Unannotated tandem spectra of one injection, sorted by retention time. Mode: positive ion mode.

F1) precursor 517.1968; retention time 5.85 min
mz, relative abundance
107.071, 262
113.064, 194
141.058, 191
149.093, 162
177.017, 139
179.175, 165
193.085, 288
219.102, 172
231.140, 230
233.079, 1000
233.158, 366
234.080, 181
249.175, 191
289.203, 178
305.225, 285
307.037, 210
337.090, 168
349.135, 159
380.122, 146
393.268, 265
409.345, 181
429.209, 155
453.218, 136
453.381, 136
483.268, 227
515.261, 159
515.308, 298
515.366, 534

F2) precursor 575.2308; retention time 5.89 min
mz, relative abundance
75.022, 45
107.089, 39
126.112, 51
193.121, 38
211.161, 37
227.080, 47
233.081, 315
234.038, 40
259.090, 77
261.108, 513
262.115, 94
275.134, 39
337.032, 54
337.105, 955
337.187, 84
338.113, 233
365.134, 1000
366.090, 37
366.139, 256
367.127, 51
367.201, 37
399.209, 37
559.377, 40
572.267, 40
573.275, 78
573.322, 73
573.376, 39
573.430, 39

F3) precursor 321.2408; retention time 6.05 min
mz, relative abundance
121.069, 182
139.105, 31
143.106, 134
225.188, 95
247.174, 187
249.162, 73
263.259, 184
264.221, 89
281.231, 103
281.253, 112
304.242, 101
319.223, 165
321.240, 1000

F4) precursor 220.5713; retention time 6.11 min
mz, relative abundance
105.036, 232
105.260, 80
105.600, 44
157.727, 76
163.073, 1000
167.335, 60
197.007, 408

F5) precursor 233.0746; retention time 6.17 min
mz, relative abundance
103.029, 92
105.031, 698
106.035, 92
160.955, 76
160.993, 336
163.064, 117
179.003, 77
194.197, 113
197.013, 275
209.058, 115
211.037, 83
215.017, 559
233.076, 1000

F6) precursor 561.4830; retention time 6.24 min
mz, relative abundance
89.054, 49
121.065, 34
133.087, 113
135.121, 45
163.076, 46
166.086, 59
173.136, 47
177.111, 41
195.116, 32
209.104, 39
209.155, 47
237.187, 33
247.203, 53
248.210, 34
261.105, 57
265.168, 41
273.221, 32
291.232, 71
307.261, 51
338.103, 44
359.222, 37
365.115, 39
419.371, 35
421.324, 35
451.230, 98
559.343, 44
559.377, 46
561.484, 1000

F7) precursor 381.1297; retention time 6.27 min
mz, relative abundance
105.075, 85
119.090, 65
161.097, 74
169.093, 62
211.045, 75
222.160, 60
236.120, 50
261.048, 107
261.108, 1000
262.114, 236
263.126, 61
280.252, 72
289.147, 62
295.231, 53
303.227, 61
305.187, 55
321.162, 52
335.193, 53
341.213, 112
345.222, 62
359.331, 65
364.310, 71
365.279, 58
365.326, 102
379.151, 113
379.249, 64
379.313, 80
381.124, 994

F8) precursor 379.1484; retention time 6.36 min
mz, relative abundance
105.034, 62
151.001, 66
161.099, 33
173.119, 31
192.185, 44
195.129, 44
233.012, 49
239.146, 46
243.074, 40
261.029, 61
261.107, 50
262.102, 43
267.049, 34
275.197, 45
279.219, 50
319.223, 54
319.266, 38
324.260, 36
339.123, 38
341.210, 69
353.204, 44
359.189, 38
363.252, 54
363.301, 47
363.328, 38
375.180, 57
377.283, 105
379.145, 1000

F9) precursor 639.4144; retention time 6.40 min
mz, relative abundance
113.135, 275
122.054, 254
129.067, 217
177.101, 275
177.121, 292
184.074, 220
199.070, 224
215.090, 231
259.120, 200
265.175, 329
271.146, 210
292.236, 241
309.197, 217
337.107, 1000
337.155, 224
341.203, 892
365.103, 227
366.131, 200
375.187, 224
409.198, 224
415.350, 210
433.295, 200
459.277, 224
553.306, 421
603.415, 234
636.438, 461
637.366, 339
637.424, 288

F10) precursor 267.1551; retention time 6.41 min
mz, relative abundance
161.138, 104
195.110, 27
249.136, 118
251.164, 45
265.130, 38
265.257, 70
267.152, 1000

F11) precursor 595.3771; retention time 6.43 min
mz, relative abundance
95.051, 45
111.113, 40
123.044, 40
133.067, 38
133.088, 106
163.070, 81
165.068, 39
177.110, 72
207.177, 40
249.122, 46
262.994, 42
272.260, 39
279.125, 105
279.230, 61
297.204, 37
297.256, 42
337.084, 46
344.253, 42
365.127, 38
377.233, 38
413.351, 38
455.299, 39
497.225, 40
509.261, 58
592.418, 55
593.315, 86
593.376, 62
595.380, 1000

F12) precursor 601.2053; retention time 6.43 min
mz, relative abundance
175.117, 38
203.070, 36
206.060, 41
208.137, 38
210.118, 33
233.079, 41
261.107, 50
276.122, 37
295.221, 39
306.090, 47
337.040, 43
337.092, 33
337.132, 37
338.110, 44
362.220, 33
365.063, 36
365.136, 395
366.135, 151
381.002, 36
381.072, 38
452.178, 33
463.264, 38
469.318, 43
480.171, 44
585.311, 47
598.479, 33
599.350, 43
601.203, 1000

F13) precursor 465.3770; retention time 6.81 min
mz, relative abundance
85.104, 72
89.059, 140
123.086, 31
123.124, 35
125.129, 32
127.145, 43
133.062, 40
133.087, 391
135.096, 72
177.111, 192
178.114, 58
179.120, 37
183.204, 99
195.118, 39
221.141, 57
271.264, 86
272.267, 65
283.089, 38
283.174, 1000
284.145, 31
284.177, 78
315.283, 31
378.331, 38
413.352, 32
430.339, 33
431.320, 31
463.321, 36
465.372, 700

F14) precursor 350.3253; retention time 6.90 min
mz, relative abundance
108.077, 58
122.105, 54
125.136, 43
133.085, 107
139.072, 40
141.097, 31
149.060, 36
151.097, 347
157.091, 61
170.965, 42
177.132, 37
196.122, 45
245.069, 51
261.187, 45
263.214, 63
271.214, 43
281.143, 49
292.226, 43
303.232, 37
331.264, 31
331.389, 40
333.149, 44
333.212, 42
333.299, 1000
334.244, 32
334.302, 107
348.266, 35
350.321, 102

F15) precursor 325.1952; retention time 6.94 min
mz, relative abundance
135.112, 18
137.096, 13
159.080, 10
163.130, 12
167.103, 9
186.177, 11
186.217, 76
187.225, 13
207.167, 10
219.140, 11
227.129, 16
247.145, 11
255.233, 15
256.767, 9
272.764, 14
283.203, 11
291.259, 18
296.226, 10
305.281, 13
307.141, 10
307.200, 20
307.260, 47
308.258, 18
320.898, 10
321.657, 9
323.142, 12
323.174, 10
325.199, 1000

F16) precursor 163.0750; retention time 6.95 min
mz, relative abundance
105.036, 330
137.007, 52
163.071, 1000

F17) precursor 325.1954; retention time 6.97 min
mz, relative abundance
98.105, 18
137.081, 29
183.996, 17
184.197, 18
186.221, 68
187.220, 14
198.044, 15
211.154, 18
265.133, 12
269.085, 23
270.128, 25
289.246, 13
307.265, 86
309.234, 13
322.782, 9
323.166, 13
323.196, 25
325.195, 1000

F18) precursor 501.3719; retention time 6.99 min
mz, relative abundance
89.044, 16
167.052, 16
170.124, 15
196.097, 16
217.139, 18
219.051, 21
231.218, 17
233.078, 16
241.153, 16
262.024, 18
262.201, 15
273.185, 29
274.181, 15
289.139, 14
295.167, 17
337.092, 16
355.283, 17
366.130, 22
371.082, 24
403.271, 18
431.301, 22
453.333, 17
483.361, 14
498.307, 20
498.368, 23
499.222, 16
499.369, 361
501.373, 1000

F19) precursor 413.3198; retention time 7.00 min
mz, relative abundance
97.061, 17
121.104, 23
123.106, 17
133.082, 18
135.116, 18
159.074, 27
159.118, 17
177.169, 24
187.145, 15
195.107, 12
207.203, 19
221.147, 16
233.163, 17
240.172, 15
244.112, 13
255.205, 17
271.115, 14
281.030, 19
329.298, 13
354.255, 16
393.292, 26
394.331, 14
394.361, 18
395.364, 20
397.350, 19
411.283, 36
411.359, 67
413.319, 1000

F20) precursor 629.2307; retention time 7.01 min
mz, relative abundance
133.083, 39
163.072, 31
165.081, 28
177.105, 35
189.115, 35
201.143, 29
216.189, 27
261.111, 191
262.112, 44
312.261, 30
313.231, 27
317.137, 35
325.183, 62
325.223, 29
326.106, 32
337.096, 86
338.099, 54
409.119, 256
410.132, 67
411.143, 65
413.374, 26
415.242, 38
483.243, 29
507.192, 91
611.436, 44
611.472, 53
627.463, 47
629.239, 1000

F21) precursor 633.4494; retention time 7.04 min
mz, relative abundance
139.105, 22
261.067, 22
262.106, 36
277.177, 28
291.058, 22
295.176, 22
316.179, 20
322.208, 19
327.220, 27
328.248, 20
337.003, 33
337.103, 143
338.118, 23
359.181, 20
365.136, 26
613.390, 24
629.910, 23
630.116, 31
630.211, 50
630.237, 57
630.379, 27
631.212, 27
631.252, 37
631.316, 19
631.374, 44
631.417, 78
631.461, 45
633.453, 1000

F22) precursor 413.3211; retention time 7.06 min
mz, relative abundance
105.072, 22
110.107, 23
156.089, 27
171.120, 34
173.115, 24
184.121, 28
187.150, 24
202.168, 19
211.101, 25
211.139, 13
213.163, 39
242.199, 16
253.194, 32
255.232, 27
259.202, 17
269.188, 23
275.279, 24
296.246, 15
321.274, 34
351.190, 17
352.096, 15
395.342, 34
395.364, 38
397.231, 19
397.375, 20
411.327, 120
411.361, 162
413.323, 1000

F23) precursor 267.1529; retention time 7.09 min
mz, relative abundance
113.119, 221
124.920, 100
211.138, 176
249.164, 97
267.152, 1000

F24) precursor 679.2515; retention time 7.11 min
mz, relative abundance
337.027, 25
337.102, 569
338.096, 102
339.106, 40
365.040, 30
365.133, 1000
366.133, 255
367.128, 62
445.235, 22
677.185, 32
677.361, 41
677.475, 242

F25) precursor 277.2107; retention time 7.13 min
mz, relative abundance
147.117, 144
159.116, 147
195.148, 222
233.157, 129
277.208, 1000

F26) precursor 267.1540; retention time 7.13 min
mz, relative abundance
179.113, 137
230.759, 40
231.203, 50
249.158, 74
267.157, 1000

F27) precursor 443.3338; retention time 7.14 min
mz, relative abundance
147.098, 42
166.136, 46
177.121, 49
182.161, 52
185.129, 60
195.035, 40
197.135, 52
203.178, 40
219.177, 50
225.159, 50
233.075, 160
235.086, 67
238.937, 53
239.185, 40
243.180, 57
245.156, 52
257.114, 69
301.151, 47
315.090, 43
317.142, 45
349.293, 40
374.283, 57
381.363, 53
389.167, 70
425.350, 72
427.305, 38
441.321, 189
443.335, 1000

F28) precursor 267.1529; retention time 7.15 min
mz, relative abundance
193.118, 95
265.132, 135
267.152, 1000

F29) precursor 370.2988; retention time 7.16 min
mz, relative abundance
109.064, 102
109.099, 116
159.085, 48
186.111, 70
209.127, 98
215.182, 139
217.188, 115
225.137, 129
252.156, 94
252.183, 94
272.882, 67
276.816, 85
291.233, 104
325.316, 33
327.158, 104
367.037, 57
368.077, 105
368.149, 94
368.286, 65
370.295, 1000

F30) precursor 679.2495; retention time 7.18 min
mz, relative abundance
243.100, 21
333.222, 20
337.007, 53
337.102, 539
338.072, 65
338.106, 120
339.095, 22
365.041, 29
365.133, 1000
366.138, 272
367.102, 23
676.535, 23
677.245, 20
677.356, 36
677.484, 334

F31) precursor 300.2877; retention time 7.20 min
mz, relative abundance
93.070, 221
111.113, 164
163.147, 148
212.190, 202
226.190, 183
234.079, 211
257.273, 60
280.214, 180
282.236, 107
282.265, 158
298.346, 73
300.285, 1000

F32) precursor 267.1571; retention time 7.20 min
mz, relative abundance
147.119, 1000
163.118, 907
179.107, 741
207.182, 833
208.207, 852

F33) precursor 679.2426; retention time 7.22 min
mz, relative abundance
175.150, 21
242.040, 23
337.023, 29
337.099, 579
338.101, 105
365.052, 69
365.134, 1000
366.083, 23
366.140, 208
367.138, 107
555.220, 23
677.215, 43
677.386, 43
677.474, 207

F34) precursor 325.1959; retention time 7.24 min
mz, relative abundance
99.125, 13
127.097, 27
131.076, 19
155.173, 18
191.173, 15
203.176, 12
235.165, 18
265.247, 29
266.221, 13
269.132, 18
271.169, 13
284.233, 18
292.208, 17
322.782, 12
323.126, 10
323.173, 19
323.256, 13
325.196, 1000

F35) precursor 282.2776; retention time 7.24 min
mz, relative abundance
83.064, 206
83.083, 144
111.072, 151
125.021, 213
167.144, 117
173.133, 258
212.181, 206
214.185, 244
221.216, 186
225.177, 110
240.260, 144
247.243, 330
263.137, 79
263.229, 189
265.108, 148
265.248, 100
265.278, 117
282.274, 1000

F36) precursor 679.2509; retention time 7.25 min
mz, relative abundance
337.000, 23
337.033, 32
337.100, 430
338.070, 25
338.109, 62
365.134, 1000
366.094, 29
366.140, 191
367.128, 27
514.403, 53
515.420, 58
677.412, 23
677.476, 78

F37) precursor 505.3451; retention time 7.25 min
mz, relative abundance
81.025, 75
101.065, 52
111.077, 73
135.110, 36
161.101, 49
169.029, 62
185.129, 56
199.149, 66
245.043, 45
251.242, 59
259.174, 48
261.108, 106
265.093, 49
273.174, 43
301.082, 51
313.686, 36
335.234, 79
337.165, 135
377.180, 115
409.296, 50
453.320, 46
489.445, 56
502.264, 60
502.348, 40
502.384, 174
503.236, 38
503.319, 122
505.349, 1000

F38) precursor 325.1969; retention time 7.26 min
mz, relative abundance
85.104, 14
121.059, 14
123.113, 14
163.051, 17
173.064, 14
173.128, 14
185.192, 14
186.216, 17
222.185, 8
237.111, 14
249.127, 17
251.250, 12
257.132, 12
265.224, 13
265.248, 30
267.110, 11
289.166, 11
289.282, 5
289.739, 5
290.283, 16
307.299, 12
309.220, 6
323.175, 8
323.258, 40
325.198, 1000

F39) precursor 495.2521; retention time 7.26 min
mz, relative abundance
89.056, 404
102.061, 348
107.083, 354
125.090, 304
135.090, 373
145.098, 646
155.103, 323
162.133, 603
191.124, 292
201.124, 311
209.069, 323
259.176, 366
297.245, 410
317.292, 317
332.218, 311
337.083, 298
349.220, 441
364.091, 416
383.149, 342
430.319, 373
433.370, 317
439.197, 721
440.203, 453
441.368, 385
479.391, 329
480.393, 391
492.335, 348
493.331, 1000

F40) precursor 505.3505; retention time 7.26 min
mz, relative abundance
99.072, 56
101.054, 59
109.105, 39
135.125, 55
143.081, 29
177.163, 45
193.115, 37
210.059, 31
223.087, 47
245.144, 40
266.142, 44
267.059, 54
304.188, 36
321.235, 28
367.214, 36
377.119, 42
377.199, 33
396.372, 32
404.051, 54
431.277, 47
437.319, 34
473.290, 28
489.375, 28
497.407, 29
502.338, 76
502.389, 114
503.357, 79
505.345, 1000

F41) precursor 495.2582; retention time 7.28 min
mz, relative abundance
85.103, 71
89.056, 69
123.081, 109
143.104, 71
165.135, 69
199.122, 93
237.091, 78
241.192, 81
270.857, 70
283.152, 108
307.088, 77
372.963, 75
373.169, 78
385.115, 179
439.209, 77
439.359, 115
440.203, 104
441.208, 306
442.204, 169
451.312, 69
453.340, 88
457.220, 69
457.338, 88
479.401, 97
493.243, 146
493.293, 71
493.355, 246
495.259, 1000

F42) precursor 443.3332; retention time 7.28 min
mz, relative abundance
111.117, 47
113.095, 57
120.082, 44
183.174, 41
191.180, 66
203.126, 37
217.195, 50
221.179, 57
223.211, 48
233.074, 141
249.177, 83
273.174, 81
299.195, 53
299.256, 39
315.084, 67
315.154, 45
370.274, 41
381.317, 71
389.162, 110
410.313, 55
423.342, 40
425.305, 111
425.341, 76
429.369, 53
441.270, 65
441.311, 66
441.338, 81
443.333, 1000

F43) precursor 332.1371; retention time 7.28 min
mz, relative abundance
91.040, 126
91.055, 117
105.035, 257
121.021, 108
149.028, 257
149.061, 1000
150.062, 167
151.090, 223
172.161, 56
183.135, 135
306.944, 65
313.255, 126
314.202, 133
314.240, 101
315.127, 110
329.286, 144
330.150, 97

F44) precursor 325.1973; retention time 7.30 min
mz, relative abundance
97.072, 33
99.081, 25
109.099, 30
121.042, 30
135.116, 26
151.113, 25
161.101, 19
163.061, 19
163.146, 38
171.147, 41
177.163, 26
186.218, 25
193.148, 33
253.090, 8
256.940, 35
267.159, 33
283.258, 29
289.286, 9
307.282, 18
309.279, 33
323.108, 14
323.144, 24
323.270, 17
325.199, 1000

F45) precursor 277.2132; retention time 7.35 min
mz, relative abundance
93.073, 165
133.110, 108
136.080, 110
149.133, 149
174.113, 105
233.071, 162
255.135, 57
258.149, 117
277.211, 1000

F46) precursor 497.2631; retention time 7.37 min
mz, relative abundance
107.085, 43
123.075, 52
149.128, 65
153.051, 41
177.123, 42
177.157, 46
189.111, 40
248.208, 40
261.107, 54
277.216, 98
295.231, 53
296.230, 47
311.257, 36
355.293, 37
357.226, 36
441.214, 112
442.210, 41
443.215, 58
446.355, 47
457.279, 41
457.374, 60
459.384, 37
471.330, 40
480.355, 43
494.303, 68
495.251, 130
495.334, 66
497.267, 1000

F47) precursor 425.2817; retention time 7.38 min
mz, relative abundance
109.096, 38
125.049, 37
139.084, 34
161.123, 54
171.147, 40
180.954, 68
180.991, 131
185.096, 39
185.131, 35
192.181, 31
203.180, 38
208.090, 42
220.209, 34
223.093, 52
239.107, 31
255.042, 74
255.067, 45
263.230, 40
283.259, 30
287.225, 33
301.264, 38
311.281, 31
367.192, 54
391.347, 30
405.347, 42
423.241, 66
423.281, 71
425.279, 1000

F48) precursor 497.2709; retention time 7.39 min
mz, relative abundance
133.086, 92
135.114, 49
145.084, 53
147.123, 62
155.092, 67
161.094, 56
179.098, 70
179.150, 66
183.166, 57
187.154, 81
191.190, 58
261.154, 49
270.141, 49
271.260, 49
275.204, 52
277.213, 105
280.209, 62
295.213, 94
341.270, 56
375.188, 65
407.138, 70
419.179, 61
441.179, 72
441.200, 93
442.233, 51
457.311, 54
495.275, 88
497.268, 1000

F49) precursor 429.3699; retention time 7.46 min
mz, relative abundance
95.085, 312
97.105, 267
106.076, 238
107.083, 300
135.072, 225
193.087, 246
193.118, 283
202.133, 308
205.098, 242
213.155, 300
217.078, 333
222.185, 242
226.181, 229
228.151, 279
244.215, 321
248.241, 267
271.200, 233
278.068, 250
297.134, 258
327.259, 317
367.336, 254
393.339, 771
394.350, 346
409.348, 383
427.114, 279
427.312, 871
427.351, 404
429.365, 1000

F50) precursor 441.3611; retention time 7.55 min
mz, relative abundance
95.086, 539
107.081, 227
109.100, 265
125.876, 227
159.117, 383
171.062, 277
175.152, 315
179.132, 305
187.150, 536
191.180, 252
211.157, 230
217.088, 252
217.162, 414
219.177, 477
231.147, 255
231.174, 570
233.075, 302
233.198, 230
235.173, 368
259.162, 293
268.201, 221
395.370, 262
405.345, 626
423.341, 1000
424.363, 776
425.285, 209
439.305, 230
439.353, 268

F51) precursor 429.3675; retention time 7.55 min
mz, relative abundance
133.082, 103
139.070, 115
161.089, 103
165.159, 103
167.087, 119
175.109, 159
187.140, 174
211.147, 104
225.063, 103
232.168, 154
241.187, 125
253.197, 227
269.230, 108
271.205, 179
285.218, 139
295.248, 106
299.224, 101
319.247, 104
353.283, 110
393.317, 110
393.353, 225
395.407, 110
411.363, 251
412.350, 163
413.354, 178
427.309, 128
427.344, 110
429.365, 1000

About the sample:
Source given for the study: environmental samples
MS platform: maXis
Study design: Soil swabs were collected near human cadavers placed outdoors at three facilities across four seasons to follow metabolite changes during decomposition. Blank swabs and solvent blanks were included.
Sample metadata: setting: temperate forest facility; treatment: cadaver decomposition; material: soil swab near human cadaver; method: reverse phase C18, positive ESI, maXis II
Study: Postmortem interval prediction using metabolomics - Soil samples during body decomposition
